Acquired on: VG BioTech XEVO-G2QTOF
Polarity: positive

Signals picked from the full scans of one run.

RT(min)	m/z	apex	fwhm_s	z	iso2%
5.42	463.203	1.6e2	5	-	-
5.42	463.223	1.4e2	2	-	-
5.42	149.929	1.1e2	9	-	-
5.43	355.101	1.8e2	3	-	-
5.43	155.141	1.1e2	4	-	-
5.43	111.020	4.7e2	8	-	-
5.43	223.168	1.6e2	2	-	-
5.44	513.234	4.4e2	4	-	-
5.44	467.255	1.7e2	2	-	-
5.44	341.159	1.5e2	3	-	-
5.44	638.192	2.7e2	3	-	-
5.44	513.212	2.6e2	7	-	-
5.44	739.318	1.8e2	4	-	-
5.44	836.429	1.7e2	4	-	-
5.45	137.134	1.4e2	4	-	-
5.45	186.958	1.1e2	2	-	-
5.46	207.066	3.1e2	10	-	-
5.46	634.302	2.7e2	6	-	-
5.46	567.212	2.5e2	9	-	-
5.46	263.164	1.9e2	6	-	-
5.46	127.038	1.2e2	8	-	-
5.47	761.127	2.7e2	9	-	-
5.47	739.331	1.9e2	7	-	-
5.47	369.114	1.4e2	13	-	-
5.49	586.231	4.3e2	6	-	-
5.49	763.128	3.1e2	10	-	-
5.49	547.219	2.7e2	9	-	-
5.49	147.117	1.9e2	8	-	-
5.49	569.229	1.7e2	7	-	-
5.49	317.217	1.5e2	5	-	-
5.49	133.102	1.4e2	13	-	-
5.53	481.177	2.9e2	5	-	-
5.53	1053.361	2.8e2	6	-	-
5.53	765.118	2.6e2	9	-	-
5.53	1252.306	2.4e2	6	-	-
5.53	610.161	2.1e2	8	-	-
5.53	301.220	2.1e2	10	-	-
5.53	135.118	1.9e2	7	-	-
5.53	209.155	1.7e2	8	-	-
5.53	99.081	1.5e2	9	-	-
5.53	207.140	1.5e2	9	-	-
5.53	171.150	1.3e2	11	-	-
5.53	159.119	1.3e2	6	-	-
5.53	155.109	1.2e2	7	-	-
5.55	729.184	2.2e2	6	-	-
5.55	291.191	1.2e2	7	-	-
5.56	609.172	3.0e2	9	-	-
5.58	449.103	1.7e2	6	-	-
5.58	355.106	1.5e2	8	-	-
5.58	673.233	1.4e2	3	-	-
5.61	209.149	2.0e2	4	-	-
5.61	643.275	1.6e2	2	-	-
5.62	712.189	2.6e2	3	-	-
5.62	454.267	2.4e2	3	-	-
5.62	691.252	2.8e2	3	-	-
5.62	127.038	1.2e2	5	-	-
5.63	163.037	2.5e2	5	-	-
5.63	169.975	2.2e2	11	-	-
5.63	657.223	2.0e2	2	-	-
5.63	719.276	1.9e2	4	-	-
5.63	139.111	1.8e2	32	-	-
5.64	588.269	4.5e2	3	-	-
5.64	186.954	1.8e2	8	-	-
5.64	365.577	1.8e2	5	-	-
5.64	465.192	1.5e2	8	-	-
5.64	579.182	1.2e2	3	-	-
5.67	225.145	2.1e2	6	-	-
5.67	1289.492	1.6e2	3	3	-
5.67	102.034	1.6e2	4	-	-
5.67	513.210	1.1e2	4	-	-
5.67	128.952	1.1e2	12	-	-
5.67	625.163	3.5e2	3	-	-
5.67	449.109	2.3e2	4	-	-
5.67	184.984	1.8e2	2	-	-
5.68	557.212	2.5e2	4	-	-
5.68	128.948	1.6e2	16	-	-
5.68	621.153	1.4e2	2	-	-
5.68	186.957	1.3e2	9	-	-
5.68	111.520	1.3e2	5	-	-
5.68	549.218	1.3e2	4	-	-
5.68	481.183	1.2e2	5	-	-
5.68	139.988	1.1e2	7	-	-
5.69	704.269	2.9e2	5	-	-
5.69	558.203	1.6e2	3	-	-
5.70	491.169	4.5e2	4	1	-
5.70	704.258	4.5e2	3	1	-
5.70	510.198	3.6e2	5	-	-
5.70	481.196	1.4e2	2	-	-
5.70	565.141	3.6e2	2	-	-
5.71	704.240	3.8e2	3	-	-
5.71	557.200	3.7e2	3	-	-
5.71	539.199	3.4e2	2	-	-
5.71	646.280	3.3e2	5	-	-
5.71	163.042	2.7e2	4	-	-
5.71	279.650	2.5e2	4	-	-
5.71	300.657	2.3e2	3	-	-
5.71	539.183	2.0e2	2	-	-
5.71	455.273	2.0e2	4	-	-
5.71	638.344	2.0e2	3	-	-
5.71	530.218	1.8e2	4	-	-
